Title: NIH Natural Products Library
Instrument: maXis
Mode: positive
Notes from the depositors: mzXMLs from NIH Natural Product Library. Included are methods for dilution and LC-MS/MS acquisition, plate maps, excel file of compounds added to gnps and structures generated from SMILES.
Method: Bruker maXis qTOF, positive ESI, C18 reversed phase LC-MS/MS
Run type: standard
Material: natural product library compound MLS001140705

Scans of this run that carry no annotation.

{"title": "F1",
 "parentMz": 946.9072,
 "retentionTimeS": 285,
 "mz_values": [332.072, 331.069, 290.060, 289.057],
 "intensity_values": [17, 100, 4, 27]}

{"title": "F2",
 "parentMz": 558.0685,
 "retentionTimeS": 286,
 "mz_values": [556.328, 555.338, 550.793, 521.300, 478.105, 471.086, 415.105, 411.859, 410.818, 389.323, 370.655, 355.802, 351.028, 331.076, 289.065, 284.153, 253.146, 251.181, 251.117, 250.176, 250.039, 249.797, 223.832, 194.979, 161.889, 158.115, 156.052, 144.961],
 "intensity_values": [6, 8, 5, 6, 5, 8, 5, 6, 8, 6, 6, 7, 5, 8, 9, 8, 6, 33, 8, 100, 6, 6, 10, 7, 8, 8, 7, 6]}

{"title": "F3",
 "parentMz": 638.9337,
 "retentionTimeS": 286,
 "mz_values": [333.072, 332.070, 331.067, 290.061, 289.057, 263.136],
 "intensity_values": [4, 18, 100, 19, 84, 3]}

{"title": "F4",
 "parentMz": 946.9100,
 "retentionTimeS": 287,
 "mz_values": [332.071, 331.068, 290.061, 289.057],
 "intensity_values": [17, 100, 5, 21]}

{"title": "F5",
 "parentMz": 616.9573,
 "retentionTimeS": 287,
 "mz_values": [309.086, 268.078, 267.077, 252.052],
 "intensity_values": [10, 17, 100, 12]}

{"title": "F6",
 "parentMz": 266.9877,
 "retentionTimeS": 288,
 "mz_values": [253.055, 252.052, 184.058, 183.055, 169.070, 168.068, 155.060, 141.056, 140.050],
 "intensity_values": [10, 74, 12, 100, 7, 58, 5, 5, 7]}

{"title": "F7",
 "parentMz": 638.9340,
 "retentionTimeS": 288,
 "mz_values": [350.081, 333.070, 332.071, 331.068, 290.061, 289.058, 155.017],
 "intensity_values": [3, 3, 26, 100, 19, 65, 4]}

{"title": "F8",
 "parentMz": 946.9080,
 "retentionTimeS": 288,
 "mz_values": [332.072, 331.068, 290.060, 289.058],
 "intensity_values": [17, 100, 6, 24]}

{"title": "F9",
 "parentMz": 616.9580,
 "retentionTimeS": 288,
 "mz_values": [310.087, 309.088, 269.078, 268.079, 267.076, 253.060, 252.050],
 "intensity_values": [3, 16, 3, 20, 100, 5, 13]}

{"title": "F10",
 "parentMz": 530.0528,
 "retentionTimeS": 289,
 "mz_values": [484.209, 431.855, 342.266, 313.258, 264.141, 263.140, 261.140, 250.093, 245.125, 241.109, 240.106, 234.829, 223.912, 223.097, 213.895, 185.056, 184.041, 157.008, 155.016, 154.114, 140.139, 139.020, 130.083, 127.124, 123.121, 120.073, 112.077, 106.066],
 "intensity_values": [16, 10, 12, 10, 9, 67, 11, 9, 15, 13, 100, 9, 11, 10, 11, 12, 62, 14, 88, 9, 9, 10, 10, 9, 10, 13, 97, 24]}

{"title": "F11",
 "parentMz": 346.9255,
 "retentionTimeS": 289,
 "mz_values": [336.183, 309.294, 274.154, 266.152, 244.979, 242.243, 241.236, 240.231, 235.079, 232.122, 215.154, 184.172, 174.083, 159.120, 154.059],
 "intensity_values": [27, 34, 18, 25, 28, 29, 100, 50, 20, 26, 24, 20, 19, 34, 29]}

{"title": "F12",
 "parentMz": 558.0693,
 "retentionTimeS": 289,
 "mz_values": [555.262, 499.200, 490.663, 401.887, 335.705, 333.342, 331.260, 331.069, 289.058, 281.147, 263.138, 251.179, 250.176, 250.061, 240.134, 239.130, 236.919, 206.062, 205.154, 204.927, 204.044, 184.094, 172.082, 163.073, 130.088, 129.992, 112.076, 94.981],
 "intensity_values": [12, 14, 13, 13, 12, 11, 12, 17, 12, 22, 12, 17, 100, 15, 11, 12, 14, 13, 11, 12, 12, 12, 13, 12, 12, 11, 11, 12]}

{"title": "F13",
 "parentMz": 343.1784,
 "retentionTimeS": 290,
 "mz_values": [341.212, 333.877, 313.145, 278.089, 272.265, 247.913, 243.875, 242.779, 242.258, 242.234, 241.230, 241.197, 240.925, 240.231, 240.187, 230.134, 215.885, 200.146, 192.077, 186.236, 183.198, 183.171, 148.108, 143.060, 120.073, 109.992],
 "intensity_values": [15, 9, 12, 15, 4, 4, 11, 4, 8, 12, 47, 12, 3, 100, 11, 12, 9, 5, 4, 9, 14, 30, 14, 16, 7, 13]}

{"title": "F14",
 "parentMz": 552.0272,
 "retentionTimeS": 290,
 "mz_values": [499.205, 496.217, 461.878, 453.172, 427.198, 422.178, 421.149, 420.164, 419.160, 418.174, 408.115, 332.086, 319.980, 308.206, 308.129, 285.115, 281.144, 264.742, 262.212, 262.082, 261.083, 253.154, 241.150, 239.141, 216.019, 206.099, 191.058, 174.064],
 "intensity_values": [5, 5, 4, 5, 5, 5, 4, 19, 100, 45, 18, 5, 5, 4, 4, 14, 11, 5, 4, 8, 6, 13, 4, 9, 5, 6, 5, 4]}

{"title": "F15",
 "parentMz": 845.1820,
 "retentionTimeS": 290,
 "mz_values": [835.186, 734.075, 675.125, 631.089, 625.138, 596.186, 590.151, 578.016, 577.126, 566.177, 558.959, 555.239, 546.172, 538.388, 537.387, 523.574, 472.819, 443.199, 425.140, 418.884, 400.169, 332.068, 265.173, 265.050, 251.180, 250.178, 238.008, 234.109],
 "intensity_values": [30, 38, 32, 33, 32, 48, 66, 31, 32, 32, 34, 30, 42, 49, 100, 34, 31, 34, 33, 29, 29, 35, 42, 32, 34, 34, 31, 29]}

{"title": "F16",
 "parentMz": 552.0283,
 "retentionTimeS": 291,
 "mz_values": [525.182, 524.187, 499.211, 496.190, 447.154, 421.156, 420.226, 420.167, 419.161, 418.176, 410.114, 409.115, 408.115, 325.131, 285.118, 281.146, 279.095, 263.137, 262.085, 261.081, 253.155, 241.161, 239.144, 174.059, 155.017, 113.073, 112.077, 106.066],
 "intensity_values": [9, 5, 5, 5, 6, 14, 6, 42, 100, 94, 7, 12, 34, 5, 15, 15, 20, 9, 26, 22, 7, 5, 7, 10, 12, 7, 8, 7]}

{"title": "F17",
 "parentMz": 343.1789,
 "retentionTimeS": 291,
 "mz_values": [326.097, 259.061, 256.147, 256.099, 242.894, 241.234, 240.268, 240.231, 240.107, 240.002, 232.028, 230.991, 224.974, 218.975, 209.986, 184.048, 183.184, 169.122, 160.071, 125.933, 109.098, 105.029],
 "intensity_values": [16, 17, 12, 15, 9, 10, 5, 100, 13, 9, 11, 13, 15, 8, 12, 9, 23, 15, 16, 6, 21, 5]}

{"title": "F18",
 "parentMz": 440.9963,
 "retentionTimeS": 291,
 "mz_values": [401.684, 398.137, 397.157, 360.076, 354.220, 322.038, 309.098, 308.090, 307.110, 296.123, 271.126, 264.166, 264.024, 262.081, 257.104, 237.150, 212.994, 192.980, 188.976, 186.859, 184.043, 171.092, 155.012, 154.057, 142.071, 141.982, 139.016, 115.056],
 "intensity_values": [17, 17, 17, 16, 17, 19, 25, 100, 54, 14, 17, 15, 17, 17, 17, 15, 16, 15, 17, 19, 16, 23, 18, 16, 24, 21, 15, 17]}

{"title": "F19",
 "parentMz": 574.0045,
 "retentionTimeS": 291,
 "mz_values": [552.205, 531.205, 530.249, 530.198, 521.188, 515.138, 498.103, 496.194, 441.186, 430.081, 406.673, 351.199, 345.135, 335.097, 314.083, 307.097, 292.949, 268.183, 266.149, 263.111, 261.095, 250.169, 216.198, 215.996, 200.997, 196.028, 128.107, 128.044],
 "intensity_values": [13, 18, 25, 33, 19, 14, 15, 15, 16, 17, 15, 17, 14, 13, 14, 14, 13, 13, 13, 100, 17, 13, 17, 13, 18, 18, 15, 13]}

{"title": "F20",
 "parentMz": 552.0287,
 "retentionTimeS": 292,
 "mz_values": [509.236, 496.190, 421.165, 420.164, 419.226, 419.161, 418.175, 410.111, 409.119, 408.114, 401.147, 313.112, 285.118, 279.091, 263.143, 263.090, 262.083, 261.086, 179.082, 134.058, 112.077],
 "intensity_values": [3, 9, 7, 26, 6, 100, 66, 4, 8, 24, 4, 6, 9, 7, 4, 4, 13, 4, 4, 4, 5]}

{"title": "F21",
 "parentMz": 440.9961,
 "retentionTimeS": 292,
 "mz_values": [372.094, 313.104, 312.031, 310.181, 310.095, 309.092, 308.090, 307.108, 304.091, 291.093, 273.087, 271.120, 269.825, 262.089, 256.096, 229.136, 198.057, 173.095, 172.100, 171.090, 168.083, 162.127, 160.079, 146.928, 143.068, 142.064, 141.054, 122.936],
 "intensity_values": [8, 10, 7, 7, 12, 8, 100, 27, 9, 10, 8, 22, 7, 13, 12, 9, 7, 7, 16, 78, 7, 9, 18, 8, 15, 57, 10, 7]}

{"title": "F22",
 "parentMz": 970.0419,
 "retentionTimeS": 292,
 "mz_values": [574.711, 554.219, 553.217, 552.214, 549.219, 542.223, 528.235, 496.201, 420.164, 419.163, 418.174, 343.780, 285.118, 262.087, 212.213, 119.140, 112.077],
 "intensity_values": [4, 8, 25, 100, 7, 3, 4, 4, 10, 27, 11, 5, 4, 5, 4, 3, 6]}

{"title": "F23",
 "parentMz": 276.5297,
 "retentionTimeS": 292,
 "mz_values": [261.083, 260.074, 255.008, 246.006, 239.066, 235.070, 234.069, 215.265, 214.058, 212.236, 210.983, 208.059, 198.006, 194.987, 179.967, 177.104, 162.987, 151.837, 143.080, 132.125, 129.107, 120.069, 120.045, 119.094, 119.056, 111.851, 109.067, 100.073],
 "intensity_values": [100, 32, 14, 15, 13, 13, 20, 11, 15, 18, 14, 23, 13, 12, 12, 27, 15, 10, 16, 11, 15, 10, 27, 17, 13, 13, 11, 11]}

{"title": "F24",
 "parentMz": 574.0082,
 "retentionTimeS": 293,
 "mz_values": [566.216, 546.183, 544.222, 532.205, 530.207, 521.182, 488.335, 446.016, 418.136, 390.144, 365.158, 326.076, 307.100, 272.112, 268.183, 264.066, 264.024, 263.111, 218.119, 209.056, 206.005, 200.996, 185.038, 179.167, 157.016, 150.035, 149.001, 120.928],
 "intensity_values": [20, 21, 23, 36, 98, 22, 20, 22, 22, 23, 21, 24, 26, 23, 22, 25, 21, 100, 23, 24, 26, 60, 30, 28, 43, 21, 29, 22]}

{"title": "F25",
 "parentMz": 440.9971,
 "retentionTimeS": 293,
 "mz_values": [397.150, 388.136, 379.963, 369.442, 315.120, 310.091, 308.134, 308.094, 307.108, 287.130, 280.071, 274.117, 271.128, 259.099, 259.057, 256.098, 231.069, 219.066, 190.062, 171.092, 170.082, 143.068, 142.088, 142.066, 128.070, 123.896, 123.865, 109.032],
 "intensity_values": [14, 38, 11, 11, 13, 14, 17, 48, 66, 13, 12, 22, 26, 11, 16, 16, 24, 11, 17, 42, 56, 14, 48, 100, 37, 11, 11, 10]}

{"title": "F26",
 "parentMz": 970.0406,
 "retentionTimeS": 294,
 "mz_values": [554.215, 553.214, 552.213, 530.230, 484.218, 444.197, 441.144, 420.160, 419.161, 418.173, 388.135, 307.107, 285.125, 263.138, 262.082, 240.107, 112.074],
 "intensity_values": [9, 32, 100, 15, 6, 12, 4, 9, 21, 12, 5, 3, 6, 16, 4, 10, 6]}

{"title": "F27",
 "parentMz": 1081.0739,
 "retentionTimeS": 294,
 "mz_values": [555.214, 554.212, 553.215, 552.303, 552.212, 420.163, 419.163, 418.176],
 "intensity_values": [3, 11, 30, 3, 100, 3, 22, 11]}

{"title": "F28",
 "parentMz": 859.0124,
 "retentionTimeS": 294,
 "mz_values": [596.177, 467.180, 445.204, 444.199, 443.250, 443.119, 442.151, 441.143, 436.167, 423.127, 405.085, 388.138, 370.130, 354.958, 310.105, 309.092, 308.089, 307.111, 282.782, 263.116, 262.086, 259.056, 202.139, 170.081, 142.088, 130.088, 129.028, 111.929],
 "intensity_values": [12, 9, 13, 100, 8, 12, 23, 92, 10, 8, 9, 24, 10, 8, 8, 14, 40, 27, 11, 8, 14, 13, 8, 49, 9, 8, 8, 11]}

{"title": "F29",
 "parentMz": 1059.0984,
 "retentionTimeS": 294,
 "mz_values": [575.189, 574.204, 553.223, 552.211, 531.234, 530.233, 513.247, 512.223, 486.233, 485.218, 484.219, 379.162, 359.195, 352.176, 265.146, 264.138, 263.139, 246.134, 245.125, 242.107, 241.112, 240.104, 226.130, 184.043, 155.016, 113.080, 112.075, 110.058],
 "intensity_values": [5, 6, 6, 8, 28, 81, 5, 5, 5, 8, 19, 5, 5, 5, 6, 13, 100, 5, 7, 6, 6, 69, 4, 19, 29, 6, 49, 4]}

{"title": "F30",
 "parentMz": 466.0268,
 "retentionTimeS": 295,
 "mz_values": [463.128, 462.101, 445.087, 444.092, 426.086, 414.485, 410.121, 407.818, 388.154, 373.150, 369.285, 334.106, 315.099, 313.114, 307.121, 297.027, 287.133, 275.226, 217.012, 172.080, 171.081, 170.084, 157.081, 152.073, 150.052, 142.088, 137.988, 128.069],
 "intensity_values": [37, 37, 43, 67, 100, 53, 44, 37, 34, 43, 36, 41, 38, 40, 35, 34, 34, 36, 33, 37, 34, 34, 34, 48, 38, 67, 40, 47]}

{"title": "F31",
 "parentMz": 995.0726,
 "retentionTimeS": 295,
 "mz_values": [574.195, 554.211, 553.217, 552.212, 420.167, 419.163, 418.175],
 "intensity_values": [4, 6, 29, 100, 4, 20, 10]}

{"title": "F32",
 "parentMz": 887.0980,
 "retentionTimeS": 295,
 "mz_values": [446.205, 445.203, 444.201, 443.141, 442.146, 441.144, 389.140, 388.138, 315.118, 308.091, 307.107, 259.060, 170.081, 128.070],
 "intensity_values": [6, 17, 100, 5, 11, 29, 6, 21, 6, 7, 6, 3, 23, 3]}

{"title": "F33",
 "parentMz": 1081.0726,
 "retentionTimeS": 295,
 "mz_values": [555.224, 554.214, 553.215, 552.211, 466.179, 420.167, 419.163, 418.176, 401.151, 313.101, 112.076],
 "intensity_values": [3, 7, 33, 100, 3, 14, 19, 11, 3, 3, 3]}

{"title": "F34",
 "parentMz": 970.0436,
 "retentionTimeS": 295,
 "mz_values": [555.215, 554.216, 553.213, 552.212, 531.219, 530.229, 484.226, 445.204, 444.201, 442.148, 441.140, 420.163, 419.160, 418.176, 397.181, 388.138, 287.111, 264.142, 263.138, 240.105, 184.041, 155.017, 112.076, 106.063],
 "intensity_values": [3, 19, 42, 100, 5, 16, 6, 5, 19, 3, 5, 7, 28, 16, 3, 9, 4, 3, 30, 22, 5, 3, 10, 3]}

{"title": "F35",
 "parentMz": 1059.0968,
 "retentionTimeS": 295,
 "mz_values": [925.342, 829.732, 586.218, 554.180, 553.224, 532.226, 531.235, 530.226, 529.141, 513.210, 511.144, 484.217, 483.158, 423.168, 379.166, 264.148, 263.137, 240.100, 191.854, 187.777, 184.037, 175.045, 155.037, 152.073, 139.026, 120.112, 113.078, 112.078],
 "intensity_values": [14, 17, 14, 16, 14, 21, 41, 49, 15, 15, 20, 49, 16, 15, 29, 21, 100, 85, 17, 14, 44, 19, 14, 14, 15, 18, 16, 49]}

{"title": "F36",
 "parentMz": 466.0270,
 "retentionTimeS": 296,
 "mz_values": [445.227, 445.098, 444.209, 444.091, 437.153, 427.096, 426.088, 410.108, 388.139, 337.103, 333.029, 316.114, 307.054, 267.063, 259.060, 237.030, 216.002, 202.037, 198.124, 196.996, 180.042, 172.093, 171.084, 170.083, 150.057, 142.084, 130.087, 128.069],
 "intensity_values": [43, 52, 44, 84, 36, 62, 53, 62, 37, 36, 68, 42, 72, 38, 60, 36, 50, 49, 38, 37, 39, 38, 38, 100, 65, 98, 50, 49]}

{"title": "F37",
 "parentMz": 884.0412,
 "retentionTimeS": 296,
 "mz_values": [445.203, 444.201, 443.144, 442.146, 441.144, 389.143, 388.139, 315.124, 308.093, 307.103, 274.119, 259.059, 170.081, 130.087, 128.071],
 "intensity_values": [16, 100, 4, 9, 38, 4, 20, 5, 10, 4, 3, 5, 20, 4, 3]}

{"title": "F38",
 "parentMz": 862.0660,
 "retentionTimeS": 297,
 "mz_values": [446.255, 446.213, 445.201, 444.336, 444.199, 443.149, 442.145, 441.145, 441.065, 401.668, 389.139, 388.138, 318.135, 316.127, 315.120, 309.097, 308.093, 307.099, 287.126, 274.119, 259.059, 247.127, 231.063, 185.878, 171.080, 170.080, 130.085, 128.071],
 "intensity_values": [4, 13, 41, 4, 100, 8, 19, 44, 4, 4, 15, 41, 5, 4, 11, 12, 18, 9, 5, 9, 9, 6, 6, 4, 4, 35, 4, 6]}

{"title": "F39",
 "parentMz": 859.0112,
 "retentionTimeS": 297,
 "mz_values": [445.204, 444.199, 443.145, 442.145, 441.145, 423.185, 417.176, 415.336, 389.142, 388.193, 388.135, 375.179, 363.248, 347.046, 335.312, 315.136, 315.129, 315.118, 309.098, 308.092, 307.106, 287.124, 259.055, 170.082, 142.094, 131.091, 130.090, 128.070],
 "intensity_values": [33, 100, 9, 26, 95, 8, 8, 7, 7, 7, 62, 9, 7, 7, 8, 11, 10, 10, 8, 17, 26, 11, 17, 47, 8, 8, 10, 8]}

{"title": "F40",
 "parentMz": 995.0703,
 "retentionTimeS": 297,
 "mz_values": [824.546, 638.169, 575.196, 555.296, 554.213, 553.221, 552.208, 551.372, 551.167, 547.552, 489.166, 488.159, 485.138, 479.111, 469.204, 468.181, 467.176, 466.180, 465.285, 463.134, 420.153, 419.159, 418.175, 409.081, 262.858, 241.135, 238.844, 107.066],
 "intensity_values": [13, 13, 16, 13, 23, 43, 100, 11, 30, 12, 21, 64, 17, 11, 11, 12, 15, 60, 13, 12, 16, 28, 17, 12, 12, 17, 11, 13]}

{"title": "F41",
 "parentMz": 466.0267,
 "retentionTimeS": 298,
 "mz_values": [462.110, 446.201, 445.204, 444.200, 444.095, 438.115, 428.095, 427.524, 426.093, 415.146, 410.124, 388.143, 361.104, 355.127, 351.038, 337.246, 333.022, 324.041, 313.114, 309.067, 281.052, 242.978, 225.039, 171.085, 152.075, 128.076, 120.893, 107.956],
 "intensity_values": [64, 42, 65, 86, 65, 49, 56, 46, 51, 45, 78, 100, 43, 42, 70, 47, 42, 56, 47, 42, 45, 49, 53, 45, 48, 57, 41, 49]}

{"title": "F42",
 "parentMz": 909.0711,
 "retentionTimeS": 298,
 "mz_values": [792.355, 567.126, 468.195, 467.184, 466.342, 466.185, 466.119, 465.809, 465.775, 465.728, 465.685, 465.264, 464.126, 462.131, 457.164, 449.106, 445.222, 444.198, 432.090, 430.104, 428.685, 337.111, 315.102, 287.100, 271.124, 239.054, 216.009, 194.069],
 "intensity_values": [4, 6, 7, 37, 4, 100, 5, 4, 5, 5, 4, 4, 4, 4, 4, 5, 4, 12, 4, 4, 6, 4, 4, 4, 4, 4, 8, 4]}

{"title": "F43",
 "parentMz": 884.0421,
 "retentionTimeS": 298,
 "mz_values": [489.188, 482.140, 446.209, 445.197, 444.201, 442.145, 441.140, 404.405, 389.142, 388.141, 382.952, 358.172, 315.120, 308.091, 307.109, 287.116, 269.714, 259.057, 241.853, 219.072, 216.011, 170.082, 142.087, 130.083, 128.069, 125.097, 118.988, 106.887],
 "intensity_values": [5, 5, 5, 10, 100, 5, 19, 4, 8, 10, 4, 4, 12, 10, 5, 8, 6, 4, 5, 6, 4, 25, 5, 7, 8, 5, 5, 5]}

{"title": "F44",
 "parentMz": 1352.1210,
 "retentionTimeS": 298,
 "mz_values": [1241.921, 1212.997, 1152.225, 1120.338, 1108.531, 1010.318, 1005.219, 1002.848, 975.507, 954.314, 951.205, 948.317, 911.334, 822.131, 633.497, 607.005, 589.061, 588.220, 566.136, 521.087, 489.179, 488.165, 488.119, 467.186, 466.182, 463.127, 444.207, 432.108],
 "intensity_values": [10, 11, 14, 15, 13, 10, 14, 15, 20, 10, 10, 10, 11, 14, 11, 18, 11, 13, 12, 10, 11, 20, 12, 16, 100, 23, 11, 11]}

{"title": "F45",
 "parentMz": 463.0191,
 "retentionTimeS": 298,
 "mz_values": [445.222, 389.142, 374.721, 371.085, 370.882, 368.792, 345.076, 337.206, 311.142, 290.991, 289.035, 265.011, 262.094, 242.048, 240.074, 229.118, 227.996, 217.012, 216.003, 211.029, 169.150, 150.051, 142.086, 132.031, 128.066, 114.030, 112.074, 110.879],
 "intensity_values": [66, 74, 75, 75, 75, 64, 70, 64, 68, 75, 89, 79, 70, 66, 68, 75, 66, 66, 92, 64, 100, 85, 98, 81, 74, 72, 74, 64]}

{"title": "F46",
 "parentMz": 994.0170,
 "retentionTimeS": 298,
 "mz_values": [958.968, 948.243, 903.917, 842.699, 733.209, 712.129, 621.130, 604.213, 552.219, 552.144, 551.164, 551.102, 503.122, 489.168, 488.160, 482.153, 468.352, 467.175, 466.194, 464.127, 453.067, 448.175, 419.158, 401.146, 352.181, 289.177, 132.989, 107.968],
 "intensity_values": [25, 29, 26, 26, 44, 35, 24, 35, 27, 26, 36, 29, 24, 38, 100, 22, 38, 27, 67, 23, 24, 27, 27, 24, 26, 30, 26, 49]}

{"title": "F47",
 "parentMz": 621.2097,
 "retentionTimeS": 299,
 "mz_values": [619.423, 619.224, 618.216, 563.071, 549.192, 548.115, 545.128, 537.091, 514.425, 514.118, 495.986, 488.163, 432.108, 405.033, 382.107, 381.128, 355.157, 354.182, 352.846, 344.961, 328.163, 326.158, 325.113, 300.064, 283.122, 283.080, 248.933, 216.954],
 "intensity_values": [59, 57, 52, 34, 41, 41, 39, 33, 61, 52, 35, 48, 34, 46, 38, 51, 41, 43, 34, 48, 51, 33, 52, 66, 100, 61, 39, 71]}

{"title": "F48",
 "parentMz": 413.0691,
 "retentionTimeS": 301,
 "mz_values": [411.196, 410.817, 381.030, 378.300, 328.141, 326.133, 283.096, 263.112, 258.202, 258.170, 247.130, 245.045, 244.880, 242.076, 241.083, 235.121, 223.058, 222.117, 213.088, 205.851, 164.916, 157.061, 153.065, 149.013, 125.052, 114.095, 113.060],
 "intensity_values": [22, 20, 24, 25, 18, 65, 29, 6, 15, 35, 35, 16, 24, 38, 100, 16, 20, 26, 21, 26, 31, 28, 28, 38, 23, 22, 8]}

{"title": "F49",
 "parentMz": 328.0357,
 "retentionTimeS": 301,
 "mz_values": [310.120, 300.153, 283.125, 281.111, 271.120, 269.112, 258.106, 257.115, 256.098, 227.077, 219.010, 184.018, 157.073, 146.061, 144.084, 142.062, 104.939, 101.943],
 "intensity_values": [29, 23, 100, 37, 66, 27, 19, 36, 45, 30, 33, 28, 27, 7, 85, 34, 28, 23]}

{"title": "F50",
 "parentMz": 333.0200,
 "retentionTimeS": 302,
 "mz_values": [296.119, 279.077, 278.068, 277.069, 272.072, 250.080, 249.073, 231.165, 221.044, 219.064, 213.089, 209.043, 192.071, 191.068, 190.061, 189.050, 184.875, 175.041, 173.056, 164.079, 163.078, 162.068, 161.054, 158.040, 151.037, 145.063, 125.046, 116.912],
 "intensity_values": [3, 5, 20, 100, 4, 8, 45, 4, 4, 10, 4, 6, 9, 23, 25, 6, 4, 10, 6, 4, 15, 8, 10, 4, 6, 11, 4, 4]}

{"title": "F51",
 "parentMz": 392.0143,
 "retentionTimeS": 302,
 "mz_values": [335.020, 333.135, 322.974, 322.134, 313.078, 309.143, 308.112, 295.072, 289.055, 286.876, 256.099, 253.155, 245.110, 226.151, 219.939, 214.781, 213.046, 198.073, 149.021, 107.972],
 "intensity_values": [52, 100, 62, 82, 75, 61, 84, 86, 45, 70, 73, 79, 70, 57, 79, 9, 75, 75, 41, 62]}
